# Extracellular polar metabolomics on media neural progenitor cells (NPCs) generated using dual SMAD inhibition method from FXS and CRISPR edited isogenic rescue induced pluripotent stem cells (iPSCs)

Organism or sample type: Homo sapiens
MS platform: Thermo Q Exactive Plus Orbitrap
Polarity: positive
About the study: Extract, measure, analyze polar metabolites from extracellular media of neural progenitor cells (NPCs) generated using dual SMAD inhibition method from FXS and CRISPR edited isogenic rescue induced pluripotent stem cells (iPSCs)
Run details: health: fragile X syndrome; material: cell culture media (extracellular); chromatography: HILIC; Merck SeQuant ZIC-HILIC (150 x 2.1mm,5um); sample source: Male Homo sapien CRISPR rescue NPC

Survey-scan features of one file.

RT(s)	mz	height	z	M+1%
408	92.058	1.0e5	-	-
408	167.101	8.8e4	-	-
408	237.090	8.0e4	-	-
409	235.080	2.5e5	-	-
409	236.072	1.7e5	-	-
409	183.079	1.5e5	-	-
409	137.107	1.2e5	-	-
409	114.078	1.1e5	-	-
409	164.070	9.5e4	-	-
409	252.191	9.3e4	-	-
409	286.103	6.0e4	-	-
410	228.101	2.6e5	-	-
410	182.092	1.6e5	-	-
410	175.119	1.5e5	-	-
410	300.201	1.4e5	-	-
410	112.112	1.4e5	-	-
410	190.122	1.2e5	-	-
410	335.091	1.2e5	-	-
410	178.086	1.1e5	-	-
410	208.096	1.1e5	-	-
410	445.164	1.1e5	-	-
410	437.132	1.0e5	-	-
410	432.279	9.9e4	-	-
410	274.107	9.0e4	-	-
410	261.054	8.2e4	-	-
412	158.129	4.5e5	-	-
412	246.112	3.0e5	-	-
412	208.144	2.6e5	-	-
412	118.123	2.3e5	-	-
412	277.082	1.6e5	-	-
412	119.118	1.4e5	-	-
412	216.123	1.4e5	-	-
412	167.093	1.2e5	-	-
412	223.144	9.6e4	-	-
412	107.049	9.5e4	-	-
412	83.050	8.9e4	-	-
412	197.092	6.6e4	-	-
412	207.149	6.0e4	-	-
413	223.165	2.0e5	-	-
413	290.102	1.5e5	-	-
